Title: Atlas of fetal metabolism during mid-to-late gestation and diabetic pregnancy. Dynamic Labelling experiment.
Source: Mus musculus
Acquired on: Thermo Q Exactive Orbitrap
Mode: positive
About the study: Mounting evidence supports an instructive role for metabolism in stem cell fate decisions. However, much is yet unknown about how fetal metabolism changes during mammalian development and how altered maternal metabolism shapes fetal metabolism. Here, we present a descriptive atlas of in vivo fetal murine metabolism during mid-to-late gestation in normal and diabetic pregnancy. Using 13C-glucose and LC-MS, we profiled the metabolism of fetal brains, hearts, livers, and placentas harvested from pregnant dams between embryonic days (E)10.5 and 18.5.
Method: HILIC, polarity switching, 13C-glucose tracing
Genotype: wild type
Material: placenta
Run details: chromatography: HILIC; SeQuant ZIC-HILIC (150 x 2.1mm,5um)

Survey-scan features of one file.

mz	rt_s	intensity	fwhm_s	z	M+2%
277.198	229	1.3e4	136	-	-
105.070	229	1.3e4	19	-	-
152.056	229	1.2e4	26	-	-
188.091	229	1.2e4	33	-	-
270.111	229	1.1e4	20	-	-
170.092	229	1.1e4	17	-	-
417.196	229	1.1e4	16	-	-
186.076	229	1.0e4	40	-	-
325.153	229	1.0e4	13	-	-
110.071	229	9.8e3	40	-	-
253.128	229	8.1e3	13	-	-
388.252	229	6.0e3	37	-	-
226.081	233	5.7e4	26	1	9
198.087	233	5.6e4	30	1	-
187.107	233	4.9e4	20	-	-
158.108	233	4.8e4	23	-	-
241.079	233	3.8e4	30	-	-
136.048	233	3.5e4	23	-	-
159.065	233	2.9e4	30	-	-
332.330	233	1.9e4	43	-	-
158.128	233	1.6e4	17	-	-
202.071	233	1.4e4	30	-	-
158.103	233	1.3e4	26	-	-
156.076	233	1.2e4	39	-	-
81.017	233	9.9e3	129	-	-
127.123	233	4.8e3	53	-	-
132.102	236	7.1e4	10	-	-
159.114	236	3.9e4	20	-	-
267.133	236	3.0e4	23	-	-
248.063	236	2.8e4	26	-	-
320.095	236	1.3e4	39	-	-
257.149	236	1.3e4	129	-	-
212.074	236	1.1e4	26	-	-
222.107	236	1.1e4	33	-	-
290.268	236	7.0e3	119	-	-
158.126	239	4.2e4	23	-	-
189.073	239	4.2e4	23	-	-
144.927	239	4.2e4	154	-	-
113.035	239	2.0e4	17	-	-
289.040	239	1.7e4	20	-	-
